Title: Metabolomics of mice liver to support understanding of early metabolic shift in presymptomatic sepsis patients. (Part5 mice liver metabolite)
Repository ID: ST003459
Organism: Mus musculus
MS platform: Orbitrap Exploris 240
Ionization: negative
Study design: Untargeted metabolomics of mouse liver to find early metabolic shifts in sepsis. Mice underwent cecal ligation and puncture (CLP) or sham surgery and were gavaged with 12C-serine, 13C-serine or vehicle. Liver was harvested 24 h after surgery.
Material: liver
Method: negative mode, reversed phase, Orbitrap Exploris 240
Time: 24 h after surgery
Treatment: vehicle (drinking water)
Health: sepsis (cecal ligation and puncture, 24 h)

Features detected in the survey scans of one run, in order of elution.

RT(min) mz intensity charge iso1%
1.75 303.913 8.8e4 - -
1.75 91.912 7.8e4 - -
1.75 275.919 7.4e4 - -
1.75 252.916 6.6e4 - -
1.75 125.899 6.0e4 - -
1.75 242.887 5.7e4 - -
1.75 136.902 4.0e4 - -
1.76 201.136 8.7e4 - -
1.76 169.907 5.4e4 - -
1.76 315.864 5.2e4 - -
1.78 219.863 2.0e5 - -
1.78 238.875 1.5e5 - -
1.78 133.907 1.1e5 - -
1.78 463.794 5.6e4 - -
1.78 498.785 4.7e4 - -
1.78 217.871 3.4e4 - -
1.78 216.870 3.4e4 - -
1.79 248.904 1.1e5 - -
1.79 309.856 3.9e4 - -
1.81 123.902 1.8e5 - -
1.81 254.982 4.5e4 - -
1.81 150.876 3.4e4 - -
1.82 322.045 8.7e4 - -
1.82 158.908 6.8e4 - -
1.83 328.982 1.6e5 - -
1.83 126.881 1.6e5 - -
1.83 361.137 1.5e5 - -
1.83 262.003 1.4e5 - -
1.83 250.965 1.4e5 - -
1.83 217.004 1.3e5 - -
1.83 419.933 1.1e5 - -
1.83 270.010 1.1e5 - -
1.83 128.878 1.1e5 - -
1.83 164.836 1.0e5 - -
1.83 240.937 9.6e4 - -
1.83 582.866 8.9e4 - -
1.83 183.848 7.9e4 - -
1.83 187.861 7.6e4 - -
1.83 374.987 6.8e4 - -
1.83 242.934 6.8e4 - -
1.83 185.845 6.0e4 - -
1.83 213.918 5.6e4 - -
1.83 318.953 5.4e4 - -
1.83 189.858 4.8e4 - -
1.83 339.838 4.8e4 - -
1.83 307.000 4.6e4 - -
1.83 153.900 4.6e4 - -
1.83 238.858 4.6e4 - -
1.83 276.913 4.2e4 - -
1.83 193.877 4.1e4 - -
1.83 378.930 4.0e4 - -
1.83 197.890 3.9e4 - -
1.83 273.972 3.8e4 - -
1.83 248.887 3.7e4 - -
1.83 407.933 3.3e4 - -
1.86 307.856 1.4e5 - -
1.86 453.786 5.3e4 - -
1.86 138.907 4.3e4 - -
1.88 336.859 1.5e5 - -
1.88 180.900 1.4e5 - -
1.88 182.897 4.9e4 - -
1.88 145.941 4.6e4 - -
1.88 461.795 4.2e4 1 31
1.88 210.884 4.1e4 - -
1.88 178.880 3.6e4 - -
1.88 455.758 3.2e4 - -
1.89 136.863 1.5e5 - -
1.89 381.091 1.3e5 - -
1.89 326.830 5.4e4 - -
1.90 229.874 2.2e5 - -
1.90 203.104 1.1e5 - -
1.90 231.871 7.5e4 - -
1.90 334.838 4.5e4 - -
1.90 212.882 3.7e4 - -
1.92 221.947 5.1e4 - -
1.92 305.992 5.0e4 - -
1.92 275.880 4.7e4 - -
1.93 148.879 9.7e4 - -
1.93 240.872 5.2e4 - -
1.93 272.958 4.7e4 - -
1.93 128.035 4.7e4 - -
1.93 267.848 3.9e4 - -
1.93 295.882 3.8e4 - -
1.95 246.965 3.6e4 - -
1.96 265.851 5.3e4 - -
1.97 327.966 1.6e5 - -
1.97 337.994 8.0e4 - -
1.97 329.962 4.8e4 - -
1.97 353.913 3.5e4 - -
1.98 144.923 1.7e5 - -
1.98 129.867 1.6e5 - -
1.98 173.926 1.4e5 - -
1.98 213.873 1.3e5 - -
1.98 119.907 1.2e5 - -
1.98 85.947 1.1e5 - -
1.98 283.856 9.0e4 - -
1.98 165.844 8.2e4 - -
1.98 210.879 7.6e4 - -
1.98 115.921 7.3e4 - -
1.98 145.881 7.1e4 - -
1.98 101.934 6.3e4 - -
1.98 134.895 5.6e4 - -
1.98 285.853 5.2e4 - -
1.98 163.897 5.0e4 - -
1.98 203.844 4.3e4 - -
1.98 130.936 4.3e4 - -
1.98 355.910 4.1e4 - -
1.98 179.842 4.0e4 - -
1.98 216.871 3.9e4 - -
1.98 321.931 3.6e4 - -
1.98 191.867 3.4e4 - -
1.98 211.918 3.4e4 - -
1.98 215.905 3.3e4 - -
1.98 121.904 3.2e4 - -
2.00 187.874 1.9e5 - -
2.00 123.902 1.3e5 - -
2.00 123.878 9.9e4 - -
2.00 228.846 9.5e4 - -
2.00 143.884 8.8e4 - -
2.00 230.843 6.6e4 - -
2.01 221.842 1.6e5 - -
2.03 656.715 8.0e4 - -
2.03 171.879 3.8e4 - -
2.04 189.870 1.3e5 - -
2.04 155.910 4.5e4 - -
2.04 177.845 4.2e4 - -
2.06 187.072 1.5e5 - -
2.08 157.968 1.5e5 - -
2.08 99.926 8.4e4 - -
2.08 172.947 7.5e4 - -
2.09 215.886 2.0e5 - -
2.09 223.918 1.6e5 - -
2.09 346.880 1.3e5 - -
2.09 227.937 1.3e5 - -
2.09 262.909 8.9e4 - -
2.09 178.920 8.8e4 - -
2.09 422.896 8.4e4 - -
2.09 420.916 7.6e4 - -
2.09 188.949 7.3e4 - -
2.09 169.899 7.2e4 - -
2.09 187.978 7.2e4 - -
2.09 229.952 6.9e4 - -
2.09 179.928 6.7e4 - -
2.09 260.909 6.2e4 - -
2.09 144.959 5.8e4 - -
2.09 377.898 5.7e4 - -
2.09 183.947 5.7e4 - -
2.09 259.910 5.6e4 - -
2.09 225.915 5.3e4 - -
2.09 189.957 5.3e4 - -
2.09 256.911 5.1e4 - -
2.09 392.885 4.6e4 - -
2.09 412.867 4.4e4 - -
2.09 115.021 3.7e4 - -
2.09 264.912 3.5e4 - -
2.09 258.909 3.3e4 - -
2.09 185.962 3.2e4 - -
2.09 175.942 3.2e4 - -
2.11 233.947 1.3e5 - -
2.11 334.880 8.4e4 1 18
2.11 231.099 7.9e4 - -
2.11 537.808 5.1e4 1 28
2.11 261.910 3.6e4 - -
2.11 367.869 3.5e4 - -
2.12 379.877 7.1e4 - -
2.12 350.874 3.6e4 - -
2.13 369.848 4.6e4 - -
2.13 98.907 3.3e4 - -
2.16 244.130 4.1e4 - -
2.17 344.866 5.0e4 - -
2.17 178.880 3.3e4 - -
2.18 159.869 3.9e4 - -
2.20 217.119 5.9e4 - -
2.20 216.870 3.8e4 - -
2.22 119.907 7.4e4 - -
2.24 102.934 7.8e4 - -
2.28 101.934 4.3e4 - -
2.29 463.794 5.3e4 - -
2.29 461.795 4.2e4 - -
2.32 122.894 5.5e4 - -
2.32 315.864 4.1e4 - -
2.33 292.966 1.6e5 - -
2.33 148.044 9.3e4 - -
2.33 293.975 6.6e4 - -
2.33 282.937 4.4e4 - -
2.33 614.838 3.5e4 - -
2.38 130.936 3.5e4 - -
2.39 295.903 5.2e4 - -
2.39 115.004 3.8e4 - -
2.40 305.932 4.0e4 - -
2.40 285.874 3.9e4 - -
2.46 219.845 1.9e5 - -
2.46 157.872 1.5e5 - -
2.46 126.881 7.7e4 - -
2.46 164.836 4.8e4 - -
2.46 183.848 4.0e4 - -
2.48 306.077 1.1e5 - -
2.49 199.805 6.3e4 - -
2.50 192.929 4.4e4 - -
2.51 189.871 1.6e5 - -
2.51 144.923 1.6e5 - -
2.51 213.873 1.3e5 - -
2.51 197.808 1.2e5 - -
2.51 119.907 1.2e5 - -
2.51 148.879 1.2e5 - -
2.51 195.811 9.9e4 - -
2.51 165.844 9.9e4 - -
2.51 210.879 7.6e4 - -
2.51 285.853 6.8e4 - -
2.51 230.843 6.4e4 - -
2.51 101.934 6.2e4 - -
2.51 99.926 5.4e4 - -
2.51 163.897 5.1e4 - -
2.51 134.895 5.1e4 - -
2.51 115.921 4.6e4 - -
2.51 177.845 4.3e4 - -
2.51 179.842 3.8e4 - -
2.51 147.947 3.4e4 - -
2.53 257.857 4.1e4 - -
2.53 255.861 3.4e4 - -
2.59 216.870 4.2e4 - -
2.61 373.890 6.4e4 1 14
2.61 312.911 5.6e4 - -
2.61 322.940 4.1e4 - -
2.61 253.909 3.9e4 - -
2.61 344.887 3.5e4 - -
2.62 292.871 1.3e5 - -
2.62 345.966 1.3e5 - -
2.62 309.989 1.1e5 - -
2.62 234.934 1.0e5 - -
2.62 208.910 1.0e5 - -
2.62 227.960 1.0e5 - -
2.62 262.015 9.5e4 - -
2.62 244.963 9.4e4 - -
2.62 217.931 9.4e4 - -
2.62 256.894 9.1e4 - -
2.62 275.907 7.8e4 - -
2.62 210.958 7.5e4 - -
2.62 220.936 7.3e4 - -
2.62 256.963 6.7e4 - -
2.62 290.010 6.7e4 - -
2.62 210.907 5.5e4 - -
2.62 260.934 4.8e4 - -
2.62 250.905 4.7e4 - -
2.62 385.891 4.6e4 - -
2.62 244.004 4.6e4 - -
2.62 330.917 4.6e4 - -
2.62 311.883 3.9e4 - -
2.62 548.825 3.8e4 - -
2.62 381.943 3.8e4 - -
2.62 347.963 3.6e4 - -
2.62 270.911 3.5e4 - -
2.62 225.933 3.4e4 - -
2.67 203.844 4.5e4 - -
2.70 173.926 1.8e5 - -
2.70 129.867 1.8e5 - -
2.70 119.908 1.3e5 - -
2.70 85.947 1.3e5 - -
2.70 228.846 9.5e4 - -
2.70 115.921 6.2e4 - -
2.70 171.879 5.6e4 - -
2.70 163.897 5.1e4 - -
2.70 134.895 4.8e4 - -
2.70 99.926 4.6e4 - -
2.70 159.860 3.9e4 - -
2.70 217.871 3.7e4 - -
2.71 258.182 3.7e4 - -
2.74 157.863 5.6e4 - -
2.74 130.936 4.2e4 - -
2.74 212.877 3.3e4 - -
2.75 216.871 3.8e4 - -
2.78 101.934 6.6e4 - -
2.78 218.868 3.6e4 - -
2.80 216.869 3.6e4 - -
2.83 102.934 7.1e4 - -
2.84 325.900 3.4e4 - -
2.85 291.920 6.4e4 - -
2.85 310.932 5.2e4 - -
2.85 365.942 4.5e4 - -
2.85 285.931 4.1e4 - -
2.88 145.941 4.8e4 - -
2.92 123.902 1.7e5 - -
2.92 151.897 3.6e4 - -
3.01 182.897 6.2e4 - -
3.02 162.934 3.4e4 - -
3.04 102.934 7.8e4 - -
3.04 245.114 5.8e4 - -
3.06 123.902 1.8e5 - -
3.07 293.885 1.3e5 - -
3.07 187.109 7.8e4 - -
3.09 102.933 8.1e4 - -
3.12 126.874 4.5e4 - -
3.12 455.787 3.7e4 - -
3.14 102.934 7.5e4 - -
3.16 199.899 2.1e5 - -
3.16 352.854 8.1e4 - -
3.16 498.785 6.0e4 - -
3.16 317.937 5.1e4 - -
3.18 248.950 3.6e4 - -
3.18 173.876 3.3e4 - -
3.20 102.934 8.0e4 - -
3.26 309.856 4.9e4 - -
3.28 101.934 4.1e4 - -
3.28 217.871 3.7e4 - -
3.28 218.866 3.6e4 - -
3.30 295.882 4.0e4 - -
3.34 145.941 5.4e4 - -
3.38 465.787 1.2e5 - -
3.39 654.720 3.2e4 - -
3.41 102.934 8.9e4 - -
3.44 119.907 8.8e4 - -
3.44 101.934 4.4e4 - -
3.44 130.936 3.9e4 - -
3.44 163.897 3.7e4 - -
3.44 99.926 3.5e4 - -
3.49 123.902 1.6e5 - -
3.49 342.825 3.7e4 - -
3.50 238.875 1.6e5 - -
3.50 115.921 4.1e4 - -
3.50 267.887 4.0e4 - -
3.52 240.872 5.8e4 - -
3.52 216.871 4.4e4 - -
3.52 150.876 3.9e4 - -
3.54 173.093 3.8e4 - -
3.55 187.874 2.2e5 - -
3.55 123.878 1.2e5 - -
3.55 265.890 1.1e5 - -
3.55 283.856 9.3e4 - -
3.55 145.881 6.8e4 - -
3.55 125.899 6.6e4 - -
3.55 500.785 4.5e4 - -
3.55 216.870 4.2e4 - -
3.55 218.868 3.2e4 - -
3.57 143.884 1.1e5 - -
3.62 188.056 6.5e4 - -
3.64 656.715 1.2e5 1 33
3.67 123.902 1.7e5 - -
3.69 554.124 3.8e4 1 26
3.72 136.902 5.3e4 - -
3.72 611.718 3.7e4 - -
3.73 123.902 1.9e5 - -
3.77 244.130 6.6e4 - -
3.77 167.021 6.5e4 - -
3.78 179.936 1.6e5 - -
3.78 165.005 3.8e4 - -
3.79 155.910 6.1e4 - -
3.82 276.018 4.1e4 - -
3.83 275.010 1.0e5 - -
3.83 496.790 5.6e4 - -
3.83 342.997 3.3e4 - -
3.84 153.912 1.8e5 - -
3.86 275.919 1.0e5 - -
3.87 119.908 5.4e4 - -
3.87 117.929 4.1e4 - -
3.91 466.792 3.8e4 - -
3.91 216.871 3.8e4 - -
3.93 195.907 4.1e4 - -
3.94 104.929 3.4e4 - -
3.99 511.793 1.4e5 1 24
3.99 102.934 8.4e4 - -
3.99 274.859 7.4e4 - -
3.99 103.920 6.8e4 - -
3.99 98.907 4.5e4 - -
4.01 348.859 2.1e5 - -
4.01 304.869 1.9e5 - -
4.01 146.931 5.0e4 - -
4.01 87.925 4.3e4 - -
4.02 426.230 2.1e5 1 17
4.02 353.060 2.0e5 1 14
4.02 331.078 1.6e5 - -
4.02 241.083 1.4e5 - -
4.02 399.065 1.4e5 - -
4.02 444.011 1.2e5 1 28
4.02 265.015 1.0e5 - -
4.02 606.945 9.9e4 1 31
4.02 298.050 7.3e4 - -
4.02 277.041 7.2e4 - -
4.02 343.031 7.2e4 1 29
4.02 213.918 7.0e4 - -
4.02 283.077 6.9e4 - -
4.02 267.012 5.9e4 - -
4.02 300.992 5.7e4 - -
4.02 302.989 5.7e4 - -
4.02 231.054 5.6e4 - -
4.02 302.063 5.0e4 - -
4.02 403.008 4.8e4 - -
4.02 336.235 4.5e4 - -
4.02 370.196 4.5e4 - -
4.02 187.109 3.2e4 - -
4.03 160.842 2.0e5 - -
4.03 286.081 1.9e5 1 8
4.03 284.066 1.5e5 - -
4.03 494.218 1.1e5 - -
4.03 379.218 1.0e5 - -
4.03 276.052 7.3e4 - -
4.03 294.088 7.2e4 - -
4.03 448.212 6.0e4 - -
4.03 425.224 5.4e4 - -
4.03 432.011 4.2e4 - -
4.03 493.211 3.7e4 - -
